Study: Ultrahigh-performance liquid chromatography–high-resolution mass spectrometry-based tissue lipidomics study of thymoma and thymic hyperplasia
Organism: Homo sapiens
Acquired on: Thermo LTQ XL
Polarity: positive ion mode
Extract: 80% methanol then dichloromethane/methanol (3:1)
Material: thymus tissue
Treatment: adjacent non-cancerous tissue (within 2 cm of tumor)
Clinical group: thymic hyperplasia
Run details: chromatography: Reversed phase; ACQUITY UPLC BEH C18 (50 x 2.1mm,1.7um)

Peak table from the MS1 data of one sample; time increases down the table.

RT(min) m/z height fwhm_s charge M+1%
11.76 429.434 4.0e3 14 1 25
11.76 256.264 3.2e3 59 - -
11.76 338.322 3.1e3 60 - -
11.76 128.107 1.9e3 10 - -
11.76 230.124 1.9e3 35 - -
11.76 618.273 1.7e3 14 - -
11.76 432.414 1.5e3 17 - -
11.78 430.397 2.4e3 10 - -
11.78 224.957 2.0e3 43 - -
11.78 764.638 1.7e3 25 - -
11.78 467.301 1.6e3 9 - -
11.78 258.041 1.5e3 12 - -
11.80 429.354 3.6e3 14 - -
11.80 132.113 1.9e3 16 - -
11.80 791.563 1.6e3 8 - -
11.80 592.433 1.4e3 11 - -
11.82 429.383 4.0e3 8 - -
11.82 356.940 2.3e3 41 - -
11.82 339.330 2.1e3 26 - -
11.82 482.368 2.0e3 10 - -
11.82 790.569 1.9e3 11 - -
11.82 875.576 1.7e3 8 - -
11.83 198.217 7.2e3 23 - -
11.83 152.071 3.7e3 24 - -
11.83 326.378 2.5e3 12 - -
11.83 139.086 2.1e3 11 - -
11.83 190.106 2.1e3 43 - -
11.83 684.202 2.0e3 15 - -
11.83 197.128 1.7e3 31 - -
11.83 426.321 1.5e3 24 - -
11.85 286.238 3.5e3 9 - -
11.85 336.311 1.7e3 18 - -
11.85 272.259 1.5e3 15 - -
11.87 209.154 3.5e3 11 - -
11.87 137.107 1.6e3 9 - -
11.87 172.076 1.6e3 10 - -
11.87 526.395 1.4e3 17 - -
11.89 436.349 3.2e3 7 - -
11.89 362.151 2.3e3 51 - -
11.89 257.109 1.8e3 55 - -
11.89 816.539 1.8e3 9 - -
11.89 144.065 1.7e3 16 - -
11.89 198.298 1.5e3 36 - -
11.91 144.982 2.2e3 18 - -
11.91 274.258 1.6e3 11 - -
11.92 430.419 3.1e3 20 - -
11.92 471.451 2.2e3 38 - -
11.92 225.196 2.0e3 22 - -
11.92 142.050 1.9e3 5 - -
11.92 258.171 1.9e3 24 - -
11.92 792.860 1.5e3 33 - -
11.92 362.327 1.5e3 10 - -
11.92 160.133 1.4e3 10 - -
11.94 339.334 2.1e3 29 - -
11.94 570.421 1.9e3 21 - -
11.94 385.365 1.8e3 11 - -
11.94 831.215 1.8e3 10 - -
11.96 780.633 1.8e3 35 - -
11.98 384.401 1.6e3 10 - -
11.98 197.129 1.4e3 14 - -
12.00 200.080 4.4e3 7 - -
12.00 429.358 3.9e3 14 - -
12.00 237.088 1.5e3 12 - -
12.02 198.221 6.7e3 10 - -
12.02 385.361 3.5e3 18 - -
12.02 136.062 2.7e3 32 - -
12.02 224.956 2.0e3 24 - -
12.02 213.019 1.6e3 30 - -
12.03 429.434 3.6e3 17 - -
12.03 110.008 2.3e3 42 - -
12.03 384.387 2.3e3 11 - -
12.03 432.414 2.1e3 7 - -
12.03 384.308 2.0e3 34 - -
12.03 352.321 1.8e3 95 - -
12.03 198.138 1.6e3 31 - -
12.03 338.349 1.5e3 7 - -
12.03 338.315 1.4e3 13 - -
12.03 284.207 1.4e3 5 - -
12.05 429.387 5.1e3 9 - -
12.05 482.367 1.8e3 7 - -
12.05 471.378 1.5e3 21 - -
12.05 354.337 1.4e3 14 - -
12.07 428.340 2.1e3 10 - -
12.07 220.935 1.6e3 46 - -
12.09 270.207 2.6e3 17 - -
12.09 966.022 2.1e3 10 - -
12.11 429.344 3.2e3 9 - -
12.12 467.301 1.9e3 23 - -
12.12 177.102 1.7e3 17 - -
12.12 170.125 1.5e3 9 - -
12.14 102.124 4.8e3 17 - -
12.14 429.427 4.1e3 12 - -
12.14 680.490 2.6e3 8 - -
12.14 391.274 1.5e3 11 - -
12.14 241.507 1.4e3 8 - -
12.16 236.113 5.1e3 100 - -
12.16 430.396 2.5e3 21 - -
12.16 114.110 1.7e3 20 - -
12.18 104.115 1.9e3 51 - -
12.18 432.280 1.7e3 63 - -
12.18 145.108 1.4e3 43 - -
12.20 151.096 3.4e3 8 - -
12.20 464.373 2.6e3 58 - -
12.20 487.038 1.6e3 14 - -
12.20 137.107 1.4e3 14 - -
12.22 429.334 3.1e3 9 - -
12.22 194.061 2.7e3 11 - -
12.23 286.927 4.6e3 68 - -
12.23 323.176 3.1e3 10 - -
12.23 237.087 1.4e3 8 - -
12.25 240.181 2.7e3 69 - -
12.25 875.579 1.6e3 12 - -
12.27 385.341 3.9e3 23 - -
12.27 144.081 2.1e3 45 - -
12.27 145.018 1.9e3 12 - -
12.27 144.065 1.8e3 27 - -
12.27 738.623 1.6e3 13 - -
12.29 430.424 2.4e3 75 - -
12.29 270.316 2.0e3 22 - -
12.29 295.004 2.0e3 31 - -
12.29 171.069 1.8e3 29 - -
12.29 792.864 1.5e3 13 - -
12.31 429.436 3.5e3 8 - -
12.31 326.378 1.8e3 12 - -
12.31 319.304 1.7e3 22 - -
12.31 198.299 1.6e3 15 - -
12.31 112.095 1.4e3 14 - -
12.32 338.333 6.1e3 8 - -
12.32 570.420 1.7e3 26 - -
12.32 592.433 1.4e3 5 - -
12.34 429.342 3.2e3 9 - -
12.34 455.420 2.2e3 100 - -
12.34 144.982 2.2e3 46 - -
12.34 310.311 1.7e3 13 - -
12.34 160.133 1.6e3 26 - -
12.34 438.348 1.4e3 10 - -
12.34 408.336 1.4e3 20 - -
12.36 225.197 1.8e3 5 - -
12.36 384.401 1.8e3 22 - -
12.38 432.414 2.0e3 46 - -
12.38 330.928 1.6e3 9 - -
12.40 139.058 2.6e3 14 - -
12.40 325.220 2.4e3 28 - -
12.40 344.228 2.0e3 29 - -
12.41 800.318 2.8e3 30 - -
12.41 966.023 2.6e3 14 - -
12.41 174.128 2.5e3 9 - -
12.41 334.908 1.9e3 83 - -
12.41 319.304 1.7e3 6 - -
12.41 846.224 1.7e3 11 - -
12.41 198.134 1.4e3 5 - -
12.43 142.026 6.1e3 21 - -
12.43 200.081 5.2e3 36 - -
12.43 429.378 3.8e3 35 - -
12.43 429.346 3.4e3 23 - -
12.43 144.102 2.6e3 8 - -
12.43 384.311 2.0e3 8 - -
12.43 431.419 1.6e3 5 - -
12.45 216.160 2.5e3 59 - -
12.45 132.113 2.2e3 30 - -
12.45 127.123 2.0e3 36 - -
12.45 116.126 1.7e3 13 - -
12.47 458.402 1.9e3 26 - -
12.47 147.055 1.8e3 46 - -
12.47 315.439 1.5e3 9 - -
12.49 198.124 2.8e3 61 - -
12.49 384.381 2.3e3 17 - -
12.49 132.065 1.7e3 35 - -
12.49 105.042 1.4e3 13 - -
12.51 198.215 7.4e3 25 - -
12.51 193.974 3.9e3 111 - -
12.51 186.149 2.9e3 49 - -
12.51 548.407 2.3e3 16 - -
12.51 370.295 2.0e3 28 - -
12.51 399.394 1.6e3 9 - -
12.51 357.355 1.6e3 25 - -
12.52 339.337 3.1e3 11 - -
12.52 159.113 2.8e3 12 - -
12.52 430.396 2.8e3 33 - -
12.52 430.419 2.4e3 59 - -
12.52 151.061 2.3e3 38 - -
12.52 430.424 2.0e3 28 - -
12.52 487.039 1.9e3 15 - -
12.52 362.327 1.8e3 47 - -
12.52 384.401 1.7e3 15 - -
12.52 177.030 1.5e3 10 - -
12.54 213.018 1.8e3 14 - -
12.56 383.402 3.5e3 10 - -
12.56 163.133 2.1e3 15 - -
12.58 385.360 3.4e3 13 - -
12.60 663.453 1.9e3 52 - -
12.60 684.203 1.7e3 36 - -
12.60 153.102 1.7e3 9 - -
12.61 429.385 4.6e3 12 - -
12.61 526.394 2.4e3 8 - -
12.61 504.883 1.6e3 9 - -
12.63 200.077 5.2e3 14 - -
12.63 919.600 2.3e3 9 - -
12.63 476.306 2.2e3 50 - -
12.63 168.016 2.1e3 7 - -
12.63 128.082 1.7e3 13 - -
12.63 278.998 1.6e3 9 - -
12.63 340.349 1.4e3 16 - -
12.63 339.327 1.4e3 5 - -
12.65 338.320 2.6e3 35 - -
12.65 160.181 2.2e3 35 - -
12.65 488.393 1.9e3 54 - -
12.67 429.353 3.7e3 12 - -
12.67 110.008 2.4e3 11 - -
12.67 115.086 2.4e3 41 - -
12.67 190.106 2.0e3 26 - -
12.67 384.386 2.0e3 20 - -
12.67 147.055 1.6e3 8 - -
12.69 218.061 2.9e3 91 - -
12.69 455.420 2.0e3 39 - -
12.69 225.197 1.8e3 29 - -
12.69 315.445 1.7e3 14 - -
12.70 187.047 4.2e3 16 - -
12.72 322.238 2.1e3 122 - -
12.72 384.311 1.5e3 13 - -
12.74 139.050 5.4e3 5 - -
12.74 166.086 2.7e3 30 - -
12.74 471.379 1.6e3 51 - -
12.74 845.890 1.4e3 13 - -
12.76 498.462 1.7e3 18 - -
12.76 239.148 1.6e3 42 - -
12.76 472.447 1.5e3 10 - -
12.78 429.426 2.8e3 10 - -
12.78 966.044 2.5e3 18 - -
12.78 780.633 2.5e3 26 - -
12.78 114.055 2.4e3 59 - -
12.78 127.086 2.2e3 38 - -
12.78 197.129 1.8e3 60 - -
12.78 272.259 1.7e3 56 - -
12.78 241.516 1.5e3 8 - -
12.79 235.181 2.2e3 24 - -
12.79 132.113 1.6e3 18 - -
12.79 402.377 1.5e3 10 - -
12.79 875.576 1.4e3 10 - -
12.81 598.576 2.6e3 31 - -
12.81 330.264 2.3e3 104 - -
12.81 618.270 1.8e3 18 - -
12.81 185.173 1.7e3 28 - -
12.83 800.310 2.7e3 17 - -
12.83 429.367 2.0e3 8 - -
12.83 224.956 1.7e3 7 - -
12.83 298.347 1.6e3 25 - -
12.83 124.087 1.6e3 42 - -
12.83 243.989 1.5e3 36 - -
12.85 160.133 1.8e3 14 - -
12.85 482.369 1.7e3 32 - -
12.85 494.430 1.5e3 12 - -
12.85 104.115 1.5e3 7 - -
12.87 296.259 1.5e3 15 - -
12.88 200.080 5.0e3 16 - -
12.88 171.070 2.2e3 7 - -
12.88 504.382 2.1e3 12 - -
12.88 328.284 1.7e3 46 - -
12.88 570.421 1.6e3 29 - -
12.88 370.295 1.6e3 38 - -
12.88 487.039 1.5e3 10 - -
12.88 144.065 1.4e3 30 - -
12.90 904.587 1.9e3 11 - -
12.90 471.451 1.8e3 22 - -
12.90 128.107 1.5e3 14 - -
12.90 112.095 1.5e3 38 - -
12.92 338.322 2.8e3 20 - -
12.92 142.050 1.5e3 30 - -
12.92 354.336 1.5e3 13 - -
12.92 325.220 1.5e3 18 - -
12.94 198.296 1.5e3 28 - -
12.94 213.019 1.4e3 7 - -
12.96 200.082 4.0e3 7 - -
12.96 429.353 3.1e3 8 - -
12.96 415.390 2.3e3 12 - -
12.96 218.061 2.1e3 10 - -
12.96 216.160 2.0e3 17 - -
12.96 301.126 1.7e3 48 - -
12.98 429.363 3.6e3 24 - -
12.98 319.304 1.7e3 33 - -
12.98 238.051 1.7e3 11 - -
12.98 255.945 1.5e3 22 - -
12.98 357.355 1.4e3 11 - -
12.99 180.102 3.6e3 26 - -
12.99 430.396 3.2e3 61 - -
12.99 385.362 3.0e3 8 - -
12.99 237.097 1.7e3 9 - -
13.01 429.359 3.4e3 14 - -
13.01 240.181 2.1e3 14 - -
13.01 618.277 1.9e3 20 - -
13.01 429.447 1.8e3 26 - -
13.01 105.042 1.8e3 16 - -
13.01 159.113 1.7e3 43 - -
13.01 890.253 1.7e3 18 - -
13.01 258.170 1.5e3 17 - -
13.03 236.113 3.6e3 25 - -
13.03 460.270 2.6e3 11 - -
13.03 444.423 2.4e3 29 - -
13.03 384.401 2.0e3 14 - -
13.03 278.997 1.8e3 15 - -
13.03 355.368 1.6e3 22 - -
13.05 384.378 2.3e3 23 - -
13.05 432.415 1.7e3 10 - -
13.07 159.149 2.1e3 87 - -
13.07 792.846 1.4e3 12 - -
13.08 114.110 2.7e3 10 - -
13.08 526.394 2.6e3 9 - -
13.08 429.433 2.6e3 31 - -
13.08 127.123 1.9e3 13 - -
13.08 188.128 1.6e3 15 - -
13.10 198.215 7.0e3 29 - -
13.10 200.073 3.0e3 8 - -
13.10 152.071 2.9e3 30 - -
13.10 548.407 2.4e3 33 2 66
13.10 432.280 1.8e3 39 - -
13.10 213.018 1.6e3 7 - -
13.12 384.366 3.9e3 4 - -
13.12 846.225 1.8e3 34 - -
13.12 802.196 1.8e3 11 - -
13.12 710.523 1.8e3 11 - -
13.12 220.935 1.7e3 52 - -
13.12 325.221 1.6e3 5 - -
13.14 102.130 5.5e3 6 - -
13.14 384.383 2.6e3 24 - -
13.14 198.134 1.8e3 28 - -
13.14 472.446 1.8e3 25 - -
13.14 429.342 1.7e3 14 - -
13.14 460.355 1.7e3 8 - -
13.14 174.113 1.5e3 17 - -
13.16 221.060 4.0e3 10 - -
13.16 385.341 3.3e3 34 - -
13.16 428.340 2.8e3 14 - -
13.16 385.361 1.9e3 5 - -
13.16 385.364 1.8e3 21 - -
13.16 103.124 1.8e3 9 - -
13.17 429.366 4.9e3 17 - -
13.17 200.076 4.7e3 10 - -
13.17 386.359 1.9e3 8 - -
13.19 144.102 5.4e3 38 - -
13.19 831.548 2.6e3 8 - -
13.19 314.269 2.4e3 38 - -
13.19 139.058 2.0e3 51 - -
13.23 429.397 6.2e3 8 - -
13.23 156.150 2.8e3 56 - -
13.23 338.323 2.6e3 10 - -
13.23 114.110 2.5e3 14 - -
13.25 429.440 2.8e3 39 - -
13.25 143.154 2.5e3 38 - -
13.25 168.016 2.0e3 21 - -
13.25 209.154 1.8e3 7 - -
13.25 137.107 1.8e3 8 - -
13.25 437.352 1.5e3 10 - -
13.25 494.565 1.4e3 18 - -
13.27 191.023 1.9e3 34 - -
13.27 780.633 1.6e3 8 - -
13.27 684.201 1.6e3 15 - -
13.27 282.222 1.4e3 12 - -
13.27 243.989 1.4e3 11 - -
13.28 339.333 2.9e3 13 - -
13.28 144.982 1.7e3 15 - -
13.28 214.181 1.6e3 4 - -
13.30 147.055 2.6e3 24 - -
13.30 328.285 2.1e3 14 - -
13.30 272.259 2.0e3 23 - -
13.30 458.403 1.9e3 24 - -
13.30 144.081 1.9e3 17 - -
13.30 426.321 1.8e3 13 - -
13.32 384.384 2.1e3 7 - -
13.34 373.343 1.9e3 39 - -
13.34 438.349 1.6e3 13 - -
13.34 170.118 1.4e3 11 - -
13.36 200.084 4.4e3 5 - -
13.36 105.069 2.3e3 78 - -
13.36 526.393 2.0e3 15 - -
13.36 326.378 1.8e3 54 - -
13.36 179.064 1.5e3 16 - -
13.37 200.080 5.2e3 15 - -
13.37 800.314 2.8e3 25 - -
13.37 429.345 1.5e3 20 - -
13.37 325.065 1.5e3 13 - -
13.39 296.258 2.1e3 23 - -
13.39 241.522 1.6e3 9 - -
13.39 171.092 1.5e3 13 - -
13.41 125.071 4.2e3 24 - -
13.41 274.258 1.8e3 53 - -
13.41 339.326 1.7e3 8 - -
13.43 429.372 3.8e3 16 - -
13.43 430.399 3.1e3 13 - -
13.43 187.047 3.0e3 53 - -
13.43 966.076 2.3e3 10 - -
13.43 160.181 1.8e3 30 - -
13.43 429.338 1.6e3 9 - -
13.43 213.018 1.6e3 20 - -
13.45 146.118 1.7e3 9 - -
13.45 163.133 1.7e3 12 - -
13.45 676.679 1.5e3 10 - -
13.45 548.408 1.4e3 13 - -
13.46 436.349 2.8e3 13 - -
13.46 389.397 1.9e3 27 - -
13.46 257.110 1.6e3 22 - -
